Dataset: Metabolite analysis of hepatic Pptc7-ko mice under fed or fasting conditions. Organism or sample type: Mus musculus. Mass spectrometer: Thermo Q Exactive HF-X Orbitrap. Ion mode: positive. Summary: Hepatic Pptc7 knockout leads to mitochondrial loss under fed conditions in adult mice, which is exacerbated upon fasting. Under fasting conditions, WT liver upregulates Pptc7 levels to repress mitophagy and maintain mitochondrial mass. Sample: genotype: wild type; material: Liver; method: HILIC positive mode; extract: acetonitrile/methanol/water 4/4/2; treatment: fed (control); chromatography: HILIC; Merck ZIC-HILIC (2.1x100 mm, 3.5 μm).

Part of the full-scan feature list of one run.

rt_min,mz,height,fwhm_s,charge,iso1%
11.10,346.1856,3.3e6,6,1,17
11.10,382.1523,2.2e6,5,1,16
11.10,412.1632,2.0e6,5,1,23
11.10,332.2066,1.8e6,5,1,17
11.10,163.0732,1.6e6,6,-,-
11.10,490.1400,3.7e5,4,-,-
11.10,361.1834,3.4e5,4,-,-
11.10,752.5000,3.4e5,5,-,-
11.10,361.1958,3.3e5,3,-,-
11.11,185.0921,3.2e6,6,1,10
11.11,376.1963,1.9e6,6,1,20
11.11,216.0631,8.3e5,4,-,-
11.11,241.0495,4.9e5,5,-,-
11.12,184.0581,2.8e6,5,-,-
11.12,198.0849,1.6e6,3,-,-
11.12,113.0713,1.1e6,4,-,-
11.12,206.0400,9.8e5,3,-,-
11.12,303.1549,9.7e5,5,-,-
11.12,145.0496,7.3e5,6,-,-
11.12,70.0658,6.7e5,7,-,-
11.12,303.8281,6.6e5,6,-,-
11.12,276.1194,6.4e5,5,-,-
11.12,333.7863,6.1e5,5,-,-
11.12,361.0913,6.0e5,2,-,-
11.12,161.5722,5.2e5,5,-,-
11.12,332.6949,4.1e5,6,-,-
11.12,302.8806,4.0e5,6,-,-
11.12,367.0656,4.0e5,6,-,-
11.12,305.4785,4.0e5,6,-,-
11.12,202.1071,3.6e5,4,-,-
11.12,245.1019,3.5e5,6,-,-
11.12,335.6870,3.4e5,6,-,-
11.13,203.1027,1.1e6,7,-,-
11.13,304.5183,6.6e5,6,-,-
11.13,157.0740,4.3e5,4,-,-
11.13,200.0319,3.6e5,4,-,-
11.13,227.0653,2.6e5,5,-,-
11.14,191.0662,5.1e5,7,-,-
11.14,72.0450,3.7e5,5,-,-
11.14,229.1547,2.9e5,22,-,-
11.15,486.1119,1.7e6,3,1,16
11.15,134.1176,1.3e6,12,-,-
11.16,205.0819,3.4e6,5,1,9
11.16,173.0921,2.7e6,3,1,7
11.16,250.1107,1.6e6,4,1,14
11.16,331.1586,6.0e5,5,-,-
11.16,590.0894,5.1e5,5,-,-
11.16,369.0070,4.8e5,5,-,-
11.16,693.0421,3.4e5,3,-,-
11.17,347.0247,1.6e6,5,-,-
11.17,284.1256,1.5e6,4,-,-
11.17,82.0657,1.0e6,2,-,-
11.17,444.0315,1.0e6,4,-,-
11.17,116.1073,6.5e5,7,-,-
11.17,242.1151,5.8e5,3,-,-
11.17,198.0891,5.7e5,4,-,-
11.17,810.1461,4.3e5,2,-,-
11.17,213.0158,4.0e5,3,-,-
11.17,117.7729,2.8e5,2,-,-
11.18,97.0289,3.4e6,5,1,5
11.18,304.1392,2.5e6,2,-,-
11.18,233.1495,2.4e6,4,1,13
11.18,671.0610,1.9e6,3,1,21
11.18,189.0869,1.3e6,4,-,-
11.18,128.0707,1.2e6,4,-,-
11.18,244.0944,7.8e5,4,-,-
11.18,119.0835,7.8e5,4,-,-
11.18,134.0812,6.2e5,4,-,-
11.18,80.0501,5.6e5,4,-,-
11.18,342.0697,5.3e5,3,-,-
11.18,973.1134,4.8e5,2,-,-
11.18,272.1255,4.3e5,4,-,-
11.18,69.0342,3.4e5,2,-,-
11.18,780.5321,1.4e6,3,1,50
11.18,176.1282,9.2e5,5,-,-
11.18,320.1705,5.3e5,3,-,-
11.18,290.1595,3.9e5,6,-,-
11.18,135.0476,3.5e5,2,-,-
11.18,268.0944,2.8e5,4,-,-
11.19,729.0448,7.3e5,3,-,-
11.19,905.0772,4.7e5,3,-,-
11.19,927.0574,2.9e5,4,-,-
11.21,161.0645,4.8e5,2,-,-
11.21,133.0609,4.5e5,9,-,-
11.21,163.1701,4.3e5,2,-,-
11.21,742.1094,2.9e5,2,-,-
11.21,603.0237,2.1e6,4,1,16
11.21,422.0359,1.7e6,4,-,-
11.21,581.0416,8.2e5,4,-,-
11.21,85.0289,6.8e5,12,-,-
11.21,76.0399,3.3e5,20,-,-
11.22,240.0897,6.8e5,9,-,-
11.22,625.0054,3.0e5,3,-,-
11.24,161.0645,6.0e5,5,-,-
11.25,162.6190,1.9e6,7,-,-
11.25,161.6081,1.8e6,5,-,-
11.25,140.0018,4.0e5,12,-,-
11.25,465.9934,3.3e5,3,-,-
11.26,103.0394,2.8e6,8,-,-
11.26,855.0657,2.0e6,3,1,26
11.26,323.2174,1.2e6,3,-,-
11.26,189.1230,1.2e6,6,-,-
11.26,877.0459,4.8e5,3,-,-
11.26,175.1079,4.6e5,3,-,-
11.26,279.1917,3.8e5,3,-,-
11.26,339.0698,3.2e5,3,-,-
11.28,102.0918,2.6e6,10,-,-
11.28,654.0608,1.8e6,4,1,21
11.28,776.0832,1.5e6,4,-,-
11.29,371.0362,1.3e6,4,-,-
11.29,697.1013,9.7e5,3,-,-
11.30,98.9846,3.0e6,2,-,-
11.30,521.0682,1.1e6,3,-,-
11.30,622.0317,5.1e5,3,-,-
11.31,345.0343,1.9e6,3,-,-
11.31,195.0030,1.9e6,3,-,-
11.31,192.0500,1.8e6,4,-,-
11.31,288.1439,1.6e6,10,1,18
11.31,276.1439,8.2e5,5,-,-
11.31,543.0495,6.0e5,3,-,-
11.31,367.0162,5.3e5,3,-,-
11.31,190.0475,4.8e5,3,-,-
11.31,388.9982,4.3e5,3,-,-
11.31,216.9848,3.9e5,4,-,-
11.31,600.0498,2.8e5,3,-,-
11.32,161.6094,1.1e6,5,-,-
11.32,768.0804,5.0e5,4,-,-
11.32,161.0648,4.2e5,4,-,-
11.33,302.0633,1.1e6,5,-,-
11.33,238.0922,2.9e5,4,-,-
11.34,132.0768,2.0e6,4,-,-
11.34,147.0765,1.9e6,5,-,-
11.34,284.0530,9.7e5,7,-,-
11.34,247.0938,5.2e5,6,-,-
11.34,643.0920,3.7e5,4,-,-
11.34,111.0554,3.1e5,4,-,-
11.34,324.0457,2.9e5,4,-,-
11.35,86.0606,1.6e6,4,-,-
11.35,87.0446,1.5e6,4,-,-
11.35,203.1390,1.1e6,4,-,-
11.35,160.0969,8.4e5,4,-,-
11.35,114.0917,7.7e5,6,-,-
11.35,348.1651,5.9e5,4,-,-
11.35,282.1003,5.4e5,4,-,-
11.35,128.0707,3.1e5,4,-,-
11.35,254.0186,2.9e5,4,-,-
11.36,123.0555,2.9e6,27,-,-
11.36,606.0845,1.8e6,4,1,31
11.36,198.0526,1.7e6,4,-,-
11.36,444.0315,1.6e6,4,-,-
11.36,348.2013,1.1e6,4,-,-
11.36,98.0969,7.8e5,4,-,-
11.36,148.0969,5.1e5,5,-,-
11.36,138.0582,4.7e5,4,-,-
11.36,422.0360,4.4e5,3,-,-
11.36,239.0312,4.4e5,4,-,-
11.36,253.0082,2.9e5,4,-,-
11.37,238.0450,3.1e6,4,1,6
11.37,152.0705,2.0e6,4,-,-
11.37,110.0716,1.9e6,5,-,-
11.37,364.1964,1.3e6,5,-,-
11.37,405.0094,6.7e5,4,-,-
11.37,205.1264,5.9e5,34,-,-
11.37,266.1056,5.8e5,4,-,-
11.37,431.1192,5.2e5,2,-,-
11.37,628.0657,3.1e5,4,-,-
11.38,276.1556,6.3e5,4,-,-
11.38,318.1907,4.2e5,9,-,-
11.38,236.0951,3.2e5,4,-,-
11.39,292.0914,3.2e5,4,-,-
11.39,260.0266,3.0e5,3,-,-
11.40,655.1697,1.3e6,4,1,20
11.40,309.1294,3.5e5,7,-,-
11.40,218.1386,3.4e5,35,-,-
11.40,378.2120,2.8e5,8,-,-
11.41,258.1099,2.0e6,6,1,12
11.41,111.0443,5.5e5,7,-,-
11.41,306.0755,3.8e5,4,-,-
11.42,291.3741,1.4e6,5,-,-
11.42,288.9533,1.4e6,6,-,-
11.42,85.0289,1.0e6,6,-,-
11.42,289.8454,8.9e5,6,-,-
11.42,213.0757,5.6e5,6,-,-
11.42,280.0913,2.6e5,3,-,-
11.42,337.1936,2.5e5,6,-,-
11.44,290.4801,2.3e6,6,1,15
11.44,312.1411,1.8e6,4,-,-
11.44,289.8354,1.8e6,6,-,-
11.44,664.1719,1.0e6,4,1,20
11.44,205.0529,9.8e5,6,-,-
11.44,231.0864,9.0e5,7,-,-
11.44,253.0682,7.4e5,4,-,-
11.44,272.0175,3.0e5,23,-,-
11.44,287.6551,3.0e5,6,-,-
11.44,318.2999,2.9e5,14,-,-
11.44,292.6970,2.8e5,4,-,-
11.45,368.1366,1.7e6,7,1,18
11.45,145.0494,5.4e5,5,-,-
11.45,665.4597,2.9e5,18,-,-
11.45,206.0774,2.6e5,13,-,-
11.46,225.2073,7.7e5,15,-,-
11.46,529.9855,5.5e5,7,-,-
11.46,428.1758,3.1e5,4,-,-
11.47,508.0030,3.4e6,8,1,13
11.47,104.9927,8.6e5,10,-,-
11.47,249.0715,6.9e5,5,-,-
11.47,69.0454,4.5e5,14,-,-
11.47,182.0317,3.2e5,13,-,-
11.48,165.0509,1.3e6,17,-,-
11.48,164.1162,9.0e5,8,-,-
11.48,304.1384,7.6e5,4,-,-
11.48,469.0495,6.0e5,4,-,-
11.48,116.1073,5.2e5,14,-,-
11.49,346.0407,1.1e6,4,1,11
11.50,110.0716,3.4e6,7,1,7
11.50,132.0656,1.8e6,5,1,6
11.50,112.0508,1.7e6,3,1,5
11.50,120.1021,5.5e5,20,-,-
11.50,120.0477,4.6e5,8,-,-
11.50,95.0609,3.0e5,10,-,-
11.51,88.0762,2.9e6,9,1,5
11.51,124.0871,1.1e6,11,1,8
11.51,104.9927,9.6e5,3,-,-
11.51,111.0556,9.4e5,10,-,-
11.51,160.1332,8.5e5,8,-,-
11.51,114.0553,6.0e5,5,-,-
11.51,130.1591,4.0e5,12,-,-
11.51,302.1595,3.7e5,5,-,-
11.51,157.0740,3.3e5,8,-,-
11.51,86.0970,2.9e5,15,-,-
11.52,100.0874,3.1e6,9,1,6
11.52,348.1649,7.7e5,5,1,19
11.53,106.0866,1.7e6,10,-,-
11.53,721.5067,8.5e5,9,1,45
11.53,144.9821,7.6e5,8,-,-
11.53,109.0288,5.3e5,4,-,-
11.53,230.2478,4.4e5,14,1,24
11.53,288.2894,3.7e5,34,-,-
11.53,654.2255,3.4e5,3,-,-
11.53,220.0636,2.9e5,4,-,-
11.54,274.2738,7.3e5,34,-,-
11.54,129.1023,4.1e5,33,-,-
11.54,347.1813,4.1e5,5,-,-
11.54,120.0810,3.5e5,6,-,-
11.54,473.2642,2.8e5,9,-,-
11.54,157.1700,2.8e5,7,-,-
11.54,685.4352,2.7e5,6,1,43
11.55,126.0221,1.6e6,27,-,-
11.55,118.1229,6.4e5,37,-,-
11.55,101.0714,6.1e5,12,-,-
11.55,276.4414,5.5e5,3,-,-
11.55,350.6069,3.7e5,4,-,-
11.55,162.2462,3.5e5,4,-,-
11.55,136.0481,3.3e5,4,-,-
11.55,146.9803,3.3e5,11,-,-
11.55,96.0449,2.6e5,32,-,-
11.56,105.0427,1.7e6,10,-,-
11.56,74.0971,1.2e6,33,-,-
11.56,104.9927,1.2e6,3,-,-
11.56,90.0919,4.6e5,29,-,-
11.56,275.8450,4.5e5,4,-,-
11.56,349.7516,3.2e5,2,-,-
11.57,172.0716,1.3e6,4,-,-
11.57,219.0052,1.1e6,4,-,-
11.57,237.0159,1.1e6,4,-,-
11.57,252.1440,8.9e5,5,-,-
11.57,273.0368,5.4e5,4,-,-
11.57,292.1142,4.5e5,5,-,-
11.57,313.0287,4.4e5,4,-,-
11.57,640.0446,3.7e5,5,-,-
11.57,263.0870,3.3e5,3,-,-
11.58,292.1386,1.8e6,4,1,17
11.58,220.1179,8.7e5,3,-,-
11.58,354.1205,4.9e5,4,-,-
11.58,336.1401,4.8e5,4,-,-
11.58,388.1725,4.6e5,3,-,-
11.58,217.0707,3.9e5,5,-,-
11.58,227.1250,3.8e5,5,-,-
11.58,428.1582,3.4e5,5,-,-
11.58,229.1181,3.1e5,4,-,-
11.58,204.0867,3.0e5,6,-,-
11.58,277.2717,2.6e5,5,-,-
11.58,275.9026,2.6e5,4,-,-
11.58,275.0234,2.6e5,6,-,-
11.59,147.0764,1.7e6,4,1,8
11.59,101.0601,8.1e5,3,-,-
11.59,100.0761,7.6e5,5,-,-
11.59,160.0968,5.4e5,12,-,-
11.59,394.2067,4.2e5,5,-,-
11.59,342.1312,4.0e5,2,-,-
11.59,408.0289,3.1e5,4,-,-
11.59,178.1073,2.8e5,23,-,-
11.60,234.0249,2.0e6,5,1,5
11.60,424.1015,1.6e6,3,1,16
11.60,176.1281,1.3e6,10,-,-
11.60,112.0508,9.7e5,5,-,-
11.60,216.0143,8.9e5,4,-,-
11.60,247.0937,7.7e5,5,-,-
11.60,423.0787,7.0e5,3,-,-
11.61,575.1009,3.4e6,3,1,14
11.61,442.0422,7.8e5,3,-,-
11.61,120.0657,7.0e5,5,-,-
11.61,687.1165,6.4e5,3,-,-
11.61,597.0826,6.3e5,3,-,-
11.61,290.0198,5.6e5,3,-,-
11.61,749.1044,5.0e5,3,-,-
11.61,332.1472,4.8e5,3,-,-
11.61,213.0400,4.8e5,3,-,-
11.61,535.0945,3.6e5,3,-,-
11.61,374.1573,3.3e5,3,-,-
11.61,402.0204,2.6e5,3,-,-
11.61,938.1568,2.6e5,3,-,-
11.61,332.3309,2.6e5,42,-,-
11.62,915.1942,1.4e6,4,1,30
11.62,214.1072,7.1e5,5,-,-
11.62,340.1603,5.8e5,8,-,-
11.62,506.0061,2.7e5,3,-,-
11.63,257.8390,7.9e5,2,-,-
11.63,299.1214,4.6e5,4,-,-
11.64,218.9842,4.3e5,11,-,-
11.64,643.1494,3.1e5,4,-,-
11.64,98.9843,2.7e5,5,-,-
11.65,336.1649,3.2e6,7,1,15
11.65,258.3793,1.3e6,4,-,-
11.65,338.0300,1.0e6,3,-,-
11.65,621.1679,7.7e5,3,-,-
11.65,306.5018,7.5e5,4,-,-
11.65,257.8459,6.1e5,4,-,-
11.65,234.0527,3.0e5,4,-,-
11.65,148.0038,2.7e5,16,-,-
11.66,305.1451,7.0e5,4,-,-
11.66,140.0107,3.0e5,6,-,-
11.67,184.0732,1.9e6,6,-,-
11.67,124.9996,1.1e6,6,-,-
11.67,400.0510,8.7e5,4,-,-
11.67,266.1058,6.3e5,5,-,-
11.67,86.0969,5.9e5,5,-,-
11.67,384.1317,2.7e5,6,-,-
11.68,537.1949,1.1e6,3,-,-
11.68,296.0661,8.7e5,4,-,-
11.68,318.0763,5.0e5,5,-,-
11.68,555.1973,4.4e5,5,-,-
11.68,240.0992,3.6e5,6,-,-
11.68,221.0183,3.5e5,4,-,-
11.68,243.0263,2.8e5,4,-,-
11.68,635.1705,2.6e5,3,-,-
11.69,380.1548,8.7e5,9,1,20
11.69,414.0644,7.6e5,4,-,-
11.69,354.1392,7.0e5,10,-,-
11.69,257.0997,5.4e5,6,-,-
11.70,263.1238,7.3e5,4,-,-
11.70,374.1443,6.3e5,4,1,23
11.72,142.9481,1.2e6,11,-,-
11.72,369.2129,1.1e6,15,-,-
11.72,183.9746,6.2e5,9,-,-
11.72,262.9063,4.2e5,8,-,-
11.72,205.0818,3.2e5,4,-,-
11.73,229.1546,2.8e6,8,1,13
11.73,344.1466,2.5e6,5,1,15
11.73,100.0873,1.4e6,3,-,-
11.73,142.0863,1.4e6,4,1,10
11.73,104.9927,1.1e6,5,-,-
11.73,144.9821,7.6e5,8,-,-
11.73,130.0500,6.8e5,9,-,-
11.73,157.0608,6.4e5,10,-,-
11.73,146.9803,3.8e5,6,-,-
11.73,130.1591,3.7e5,21,-,-
11.73,831.2895,2.9e5,3,-,-
11.73,159.1128,2.6e5,5,-,-
11.74,191.0661,9.8e5,4,-,-
11.74,288.2531,5.9e5,10,-,-
11.74,708.5111,4.7e5,6,1,48
11.74,261.0371,3.2e5,5,-,-
11.74,460.2689,3.2e5,8,-,-
11.74,125.0711,2.7e5,10,-,-
11.74,722.5090,2.6e5,11,-,-
11.75,357.2129,1.9e6,17,1,19
11.75,231.0974,1.5e6,6,1,10
11.75,444.0313,7.2e5,5,-,-
11.75,146.0188,5.2e5,10,-,-
11.77,104.9927,1.1e6,4,-,-
11.77,260.8680,9.8e5,4,1,10
11.78,261.4177,1.2e6,4,1,12
11.78,111.0556,7.9e5,8,-,-
11.78,339.1215,6.9e5,6,-,-
11.78,215.1388,4.3e5,5,-,-
11.78,225.0161,3.4e5,5,-,-
11.78,283.0185,3.2e5,4,-,-
11.78,260.8764,3.1e5,4,-,-
11.78,86.0970,2.8e5,8,-,-
11.78,127.0390,2.7e5,4,-,-
11.79,556.1377,7.7e5,5,1,22
11.79,486.0628,4.8e5,5,-,-
11.79,314.1364,3.3e5,5,-,-
11.80,88.0762,3.3e6,10,1,6
11.80,249.1444,7.1e5,5,1,15
11.80,247.0937,6.2e5,9,-,-
11.80,171.1127,5.3e5,6,-,-
11.80,108.0560,3.8e5,9,-,-
11.80,129.0659,2.7e5,24,-,-
